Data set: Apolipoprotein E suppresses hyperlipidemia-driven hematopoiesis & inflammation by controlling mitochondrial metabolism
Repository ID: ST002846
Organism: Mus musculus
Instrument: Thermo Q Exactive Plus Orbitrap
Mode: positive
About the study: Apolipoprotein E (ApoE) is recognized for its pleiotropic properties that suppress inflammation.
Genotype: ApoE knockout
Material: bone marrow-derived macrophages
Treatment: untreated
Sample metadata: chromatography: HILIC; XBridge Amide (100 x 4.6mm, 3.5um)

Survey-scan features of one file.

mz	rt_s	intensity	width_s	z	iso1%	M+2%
126.8953	330	3.1e4	22	-	-	-
120.9662	332	1.1e6	45	-	-	-
496.3395	332	5.4e5	12	1	30	-
475.3250	332	2.3e5	43	1	28	-
252.1594	332	2.2e5	72	-	-	-
219.0393	332	1.9e5	36	-	-	-
246.2063	332	1.9e5	33	1	13	-
239.1752	332	1.5e5	57	-	-	-
219.0967	332	1.1e5	38	-	-	-
205.0237	332	1.0e5	28	-	-	-
140.8712	332	8.6e4	34	-	-	-
438.2974	332	8.2e4	10	-	-	-
491.2989	332	5.3e4	43	-	-	-
518.3211	332	4.9e4	9	-	-	-
284.9720	332	4.7e4	45	-	-	-
300.9460	332	4.0e4	36	-	-	-
239.0079	332	3.8e4	29	-	-	-
304.2480	332	3.7e4	21	-	-	-
282.9800	332	3.6e4	38	-	-	-
245.1748	332	3.4e4	38	-	-	-
269.1148	332	3.4e4	28	-	-	-
301.2846	332	3.2e4	9	-	-	-
231.1589	332	3.2e4	22	-	-	-
139.1229	332	3.1e4	9	-	-	-
276.1803	332	2.8e4	21	-	-	-
281.1355	332	2.5e4	16	-	-	-
226.1070	332	2.5e4	17	-	-	-
262.9816	333	5.1e4	28	-	-	-
200.0045	333	5.1e4	55	-	-	-
247.0038	333	4.3e4	28	-	-	-
244.2270	333	4.0e4	16	-	-	-
222.9768	333	3.1e4	21	-	-	-
241.0254	333	3.0e4	45	-	-	-
181.0147	333	2.9e4	28	-	-	-
241.1434	333	2.9e4	36	-	-	-
213.1232	333	2.7e4	17	-	-	-
182.9818	333	2.5e4	12	-	-	-
187.1076	333	2.5e4	40	-	-	-
136.9402	335	1.1e6	53	-	-	-
309.1264	335	3.0e5	31	-	-	-
202.9692	335	3.0e5	50	-	-	-
243.0991	335	2.0e5	64	-	-	-
482.3240	335	9.2e4	10	-	-	-
122.9643	335	8.3e4	50	-	-	-
482.3600	335	7.8e4	10	-	-	-
251.0444	335	6.0e4	41	-	-	-
234.9170	335	5.9e4	48	-	-	-
185.0212	335	5.3e4	50	-	-	-
220.9974	335	5.0e4	31	-	-	-
153.0633	335	4.7e4	34	-	-	-
311.1247	335	3.9e4	36	-	-	-
245.0550	335	3.7e4	29	-	-	-
212.1643	335	3.6e4	16	-	-	-
245.0761	335	3.3e4	17	-	-	-
104.9923	337	1.0e6	53	-	-	-
502.2928	337	1.6e5	10	1	29	-
206.0273	337	1.0e5	43	-	-	-
161.9927	337	5.5e4	54	-	-	-
345.1880	337	5.4e4	54	-	-	-
251.0773	337	4.4e4	24	-	-	-
261.0498	337	4.3e4	45	-	-	-
211.1189	337	4.0e4	10	-	-	-
77.0709	337	3.3e4	57	-	-	-
186.9953	339	2.2e5	50	-	-	-
235.0706	339	1.2e5	48	-	-	-
225.0523	339	5.1e4	14	-	-	-
231.0601	339	4.2e4	22	-	-	-
294.9291	339	3.7e4	29	-	-	-
178.1226	339	3.4e4	21	-	-	-
202.1681	339	3.3e4	9	-	-	-
259.1652	339	3.0e4	16	-	-	-
146.0188	340	4.3e5	62	-	-	-
278.9556	340	8.9e4	41	-	-	-
98.9187	340	8.6e4	50	-	-	-
247.0342	340	7.7e4	19	-	-	-
260.2220	340	6.1e4	48	-	-	-
216.1594	340	5.3e4	34	-	-	-
196.9523	340	5.0e4	48	-	-	-
303.1201	340	5.0e4	12	-	-	-
231.0392	340	4.5e4	17	-	-	-
180.9782	340	4.4e4	33	-	-	-
184.0454	340	4.3e4	21	-	-	-
172.1462	340	3.9e4	10	-	-	-
150.0583	340	3.9e4	12	-	-	-
208.1336	340	3.4e4	26	-	-	-
262.2013	340	3.3e4	21	-	-	-
62.0602	340	3.1e4	9	-	-	-
139.9878	340	2.7e4	24	-	-	-
223.0341	340	2.6e4	12	-	-	-
202.1882	342	9.8e4	12	-	-	-
239.9774	342	5.5e4	54	-	-	-
287.1463	344	2.0e5	21	-	-	-
202.9941	344	5.4e4	57	-	-	-
167.0928	345	6.8e5	19	-	-	-
708.4443	345	1.4e5	10	-	-	-
697.3103	345	9.3e4	12	-	-	-
265.1645	345	8.7e4	27	-	-	-
661.0832	347	4.3e5	10	-	-	-
675.7579	347	3.6e5	12	3	79	-
646.5190	347	3.2e5	10	-	-	-
